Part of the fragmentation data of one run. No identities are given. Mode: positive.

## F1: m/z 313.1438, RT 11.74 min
# MZ	norm. int.
313.1437	22.7
296.2239	5.4
296.1935	6.5
295.2286	4.5
295.1702	3.2
295.0848	16.4
285.1024	6.2
284.0911	7.5
269.0561	3.5
269.0368	13.9
267.0919	5.9
256.1005	5.6
255.1245	3.8
253.0750	2.9
239.0713	4.5
235.9401	3.2
226.9873	14.4
205.0858	22.5
192.9455	2.9
187.0322	6.5
149.0232	100.0
144.9825	3.4
121.0266	4.2
105.0294	19.2
91.0550	86.2
65.0397	3.9
62.9832	4.9
59.0641	4.7

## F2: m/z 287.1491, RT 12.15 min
# MZ	norm. int.
287.1457	100.0
270.2789	17.9
270.2503	6.2
270.2165	18.7
252.2040	12.0
228.9154	5.0
227.0577	5.7
227.0416	11.4
227.0164	5.7
226.9568	4.3
203.1400	4.1
200.2027	6.7
194.9958	9.6
193.0036	13.8
184.1672	3.2
168.9870	4.6
166.9875	10.7
166.9647	5.5
152.9514	8.8
150.9562	4.1
146.9117	7.5
128.9548	4.3
116.9678	45.4
113.0600	34.8
110.9055	4.2
106.9655	8.1
104.9921	12.1
59.0640	13.8

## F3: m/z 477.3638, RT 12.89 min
# MZ	norm. int.
460.2947	19.4
460.2773	31.9
433.0327	5.4
417.0571	92.5
417.0031	7.9
416.9769	42.3
391.0086	10.2
372.9885	15.0
372.9434	10.0
357.0077	22.0
356.9403	19.6
356.9215	9.8
345.0881	16.8
314.9852	20.7
283.2262	40.3
283.1213	8.7
269.0357	44.6
263.0167	9.4
259.0635	10.4
241.1072	27.1
237.0799	20.9
226.9895	12.7
223.0260	27.1
217.0184	41.0
195.0359	90.4
187.0249	10.6
116.9696	11.2
59.0630	100.0

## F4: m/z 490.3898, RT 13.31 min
# MZ	norm. int.
490.3875	100.0
473.2807	7.4
455.3298	3.6
432.1134	16.0
429.9946	2.8
429.9375	2.1
391.2842	3.4
296.1396	16.8
295.1373	5.3
254.0894	6.0
238.0863	57.5
237.0831	58.7
217.0168	3.5
196.0402	21.6
195.0358	39.6
116.9672	5.9
100.1130	69.0
83.0876	4.5
59.0637	2.5

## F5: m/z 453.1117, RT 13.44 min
# MZ	norm. int.
259.0650	100.0
217.0175	31.7

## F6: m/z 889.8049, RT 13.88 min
# MZ	norm. int.
889.7933	100.0
829.7546	0.8
804.5577	1.9
804.5293	1.5
604.5460	2.0
603.5302	0.7
590.5167	5.2
589.5165	1.6
59.0638	5.5

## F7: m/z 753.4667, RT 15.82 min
# MZ	norm. int.
753.4688	100.0
744.9518	10.0
693.5110	1.8
693.1867	0.6
455.0065	13.5
239.0008	2.2
221.1376	2.6
217.0229	1.3
177.1118	2.7
133.0878	5.9
89.0589	2.5
59.0637	1.0

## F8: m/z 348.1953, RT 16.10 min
# MZ	norm. int.
331.2856	19.3
331.1905	5.1
331.1755	15.3
330.9973	6.5
329.9343	5.1
313.2732	32.5
313.2318	4.9
294.9056	50.0
288.0385	6.1
287.9780	19.7
276.8962	67.8
263.0149	13.3
262.9814	84.2
244.0482	21.8
243.9446	10.0
239.2357	8.6
238.0871	15.4
237.0819	8.0
220.9662	5.3
201.9992	14.8
196.0371	7.6
195.0369	14.2
183.9897	27.9
154.1353	5.5
129.9864	5.0
116.9683	6.7
113.0605	100.0
104.9928	18.6

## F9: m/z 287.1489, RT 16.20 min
# MZ	norm. int.
287.1527	100.0
270.2780	30.3
270.2478	11.0
270.2127	18.6
269.0167	9.6
252.2034	13.3
227.0404	22.7
227.0155	12.6
200.2011	5.9
199.0605	5.9
194.9998	23.4
193.0031	18.0
184.9948	6.8
182.9668	6.8
166.9881	28.1
166.9628	13.5
152.9506	11.4
150.9557	8.2
146.9116	24.4
141.9440	8.0
128.9531	10.0
121.1004	6.9
116.9685	72.0
113.0600	53.4
107.9667	10.4
106.9661	19.9
104.9925	9.0
59.0628	22.5

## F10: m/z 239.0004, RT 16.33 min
# MZ	norm. int.
239.0002	100.0
221.1886	2.3
221.1519	1.2
221.0585	1.0
197.0414	39.4
196.9589	1.4
196.0390	13.3
195.0347	6.0
180.9997	0.9
180.9789	9.5
163.0749	23.1
160.9874	2.6
152.8890	4.3
136.9832	1.0
135.9830	1.1
134.9771	2.9
118.9748	3.9
117.9717	15.6
116.9681	45.2
114.9525	1.9
105.0341	10.3
88.9364	3.8
80.9494	6.8
77.0395	2.4
59.0513	2.8

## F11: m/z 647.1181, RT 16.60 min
# MZ	norm. int.
647.1172	8.9
586.9210	2.1
586.8641	3.1
542.9991	2.2
453.0940	100.0
411.0454	17.3
259.0649	92.4
217.0179	50.6

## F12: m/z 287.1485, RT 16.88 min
# MZ	norm. int.
270.2817	27.6
270.2669	16.2
270.2461	13.3
270.2162	39.9
252.2049	24.8
228.9185	12.2
227.0797	24.4
227.0434	18.3
227.0223	39.2
209.0472	12.5
203.1362	21.4
194.9972	33.1
193.0092	15.3
183.0012	14.1
182.9707	13.3
167.0223	23.1
166.9905	23.9
166.9617	23.9
152.9519	18.6
150.9559	11.4
146.9134	29.4
139.0039	17.7
128.9560	18.4
116.9684	100.0
113.0603	59.0
106.9657	21.5
104.9919	18.9
59.0629	21.3

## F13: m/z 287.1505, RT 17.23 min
# MZ	norm. int.
287.1529	100.0
270.2781	20.3
270.2579	10.5
270.2166	16.8
270.1823	8.1
269.0185	8.1
252.2040	14.0
227.0500	19.7
227.0250	29.3
204.9493	7.1
203.1365	8.1
194.9994	13.8
193.0040	12.8
183.0482	8.6
183.0044	12.4
182.9666	7.6
167.0255	7.8
166.9940	16.9
166.9834	6.8
152.9499	7.0
150.9539	10.0
146.9124	15.8
141.9403	8.8
116.9683	57.7
113.0607	41.0
106.9672	24.1
104.9932	13.8
59.0631	14.4

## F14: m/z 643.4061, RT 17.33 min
# MZ	norm. int.
643.4044	100.0
635.3851	0.7
634.8897	16.8
626.3762	1.3
608.5704	5.7
583.1755	0.6
583.1227	1.0
583.0477	0.8
583.0092	0.8
538.9937	1.0
523.1112	0.6
478.9977	0.6
449.0322	2.0
448.9897	4.7
391.0696	1.4
373.0589	1.5
353.2164	0.8
272.9756	0.6
253.0913	2.8
243.1545	0.8
221.1364	1.9
199.1267	0.8
196.0410	0.9
195.0345	3.3
177.1120	4.9
175.0929	0.8
133.0859	6.9
89.0609	3.9

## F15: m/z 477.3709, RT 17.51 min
# MZ	norm. int.
477.3688	100.0
460.2870	21.2
432.9632	4.6
417.0573	71.8
416.9820	23.9
398.9741	5.9
374.9380	5.7
357.0018	13.1
356.9324	10.4
356.9101	4.2
345.0913	10.9
314.9857	20.1
303.0450	5.1
298.8874	3.8
283.2215	11.7
283.1087	12.9
269.0375	17.4
263.0120	3.6
259.0677	17.1
241.1046	8.0
237.0765	4.5
232.9807	11.2
226.9874	3.9
223.0250	10.4
217.0162	18.3
195.0361	44.5
116.9658	3.6
59.0632	58.8

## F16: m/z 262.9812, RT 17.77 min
# MZ	norm. int.
262.9819	100.0
220.9711	4.3
203.1126	16.1
203.0767	14.9
203.0346	4.0
195.0370	3.8
180.9780	9.1
162.0068	6.5
161.0660	7.0
161.0296	3.0
143.0556	29.6
143.0192	17.7
142.9768	5.6
119.0193	2.9
116.9679	2.3
105.0286	2.1
104.9930	69.9
101.9506	10.7
101.0091	25.1
98.9764	3.2
82.9991	13.4

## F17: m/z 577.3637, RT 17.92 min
# MZ	norm. int.
577.3667	100.0
575.4971	0.8
573.3383	1.6
568.8541	28.0
560.3348	3.1
529.3172	0.8
463.9784	1.3
397.2595	1.2
353.2247	1.9
353.2008	1.4
309.1895	1.7
287.1775	0.8
265.1669	3.3
243.1523	1.5
237.0889	1.9
221.1370	4.0
201.1128	0.8
199.1270	1.3
195.0354	6.0
177.1133	8.5
175.0946	1.6
155.0996	1.2
133.0846	10.7
131.0702	1.8
89.0602	6.8

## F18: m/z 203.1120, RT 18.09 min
# MZ	norm. int.
203.1122	21.1
185.0901	20.1
185.0468	13.7
173.1090	6.2
167.0878	19.9
167.0772	8.4
162.0021	4.0
161.0661	25.8
161.0333	12.5
155.0802	20.4
143.0557	77.9
143.0348	11.3
143.0199	35.2
142.9760	13.2
142.0451	7.5
125.0709	23.4
119.0210	15.3
111.0031	11.2
102.9689	5.6
101.9521	10.0
101.0095	99.6
100.9757	7.1
98.1021	4.7
97.0749	5.4
96.0691	7.0
95.0616	4.2
84.0462	7.4
82.9987	100.0

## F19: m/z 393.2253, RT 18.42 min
# MZ	norm. int.
376.2565	11.5
374.9705	17.6
374.9391	100.0
332.9584	7.2
332.9319	17.9
332.9128	5.4
332.8693	11.7
312.9672	7.0
293.0165	8.4
290.9547	5.9
290.9216	21.8
289.9536	10.9
272.9796	8.1
272.9536	29.7
272.9153	12.2
271.9418	10.5
256.9626	17.0
248.8365	7.4
232.9834	9.0
228.9355	5.2
216.9493	70.3
212.9163	5.7
195.0373	11.7
194.9078	7.6
174.9454	5.2
149.0229	55.5
113.0611	14.4
98.9756	11.5

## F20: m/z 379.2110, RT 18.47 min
# MZ	norm. int.
319.0023	7.6
318.9565	4.6
298.9529	3.9
280.0968	3.2
276.9701	6.2
275.0120	8.0
274.9780	3.7
258.9628	38.6
257.9683	4.7
257.0003	12.0
256.9651	22.6
232.9656	9.1
220.9432	2.0
216.9504	6.3
214.9540	100.0
198.9586	2.6
196.9432	9.9
172.9435	8.6
154.9331	9.7
149.0227	5.1
98.9759	3.0

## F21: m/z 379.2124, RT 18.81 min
# MZ	norm. int.
379.2169	2.8
319.0009	8.1
318.9627	2.6
298.9537	2.3
280.0974	4.6
279.0940	2.7
276.9773	4.4
275.0092	8.0
274.9745	2.8
260.9581	2.6
258.9605	34.9
257.9699	5.4
257.0004	11.7
256.9650	23.0
232.9646	11.0
216.9510	3.7
214.9543	100.0
198.9586	3.7
196.9430	9.4
172.9426	9.0
154.9336	10.2
149.0239	6.0
98.9759	2.8

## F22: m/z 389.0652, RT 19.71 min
# MZ	norm. int.
389.0634	5.9
371.0537	19.4
195.0363	100.0
152.9893	2.2
134.9781	4.2
116.9682	31.5

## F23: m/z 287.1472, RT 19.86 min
# MZ	norm. int.
270.2847	74.8
270.2408	25.8
270.2133	46.4
269.1861	20.6
269.1533	20.6
252.2014	39.9
244.1122	19.6
227.1687	18.9
227.0397	26.0
227.0182	37.8
214.1602	45.9
210.1567	18.2
201.8960	17.8
189.1581	19.4
184.1677	46.8
183.0450	46.7
167.0207	60.8
166.9813	18.2
166.9677	20.3
141.9444	93.4
139.0056	64.7
116.9672	71.2
113.0598	100.0
106.9671	82.7
100.1127	26.7
91.0599	23.9
69.0374	20.8
59.0627	73.5

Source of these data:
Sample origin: Homo sapiens
Method: positive mode QTOF
Material: cultured liver cells
Strain: Huh-7
Study: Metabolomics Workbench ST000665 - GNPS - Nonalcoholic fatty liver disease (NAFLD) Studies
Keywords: Metabolomics Workbench, ST000665, MS analysis
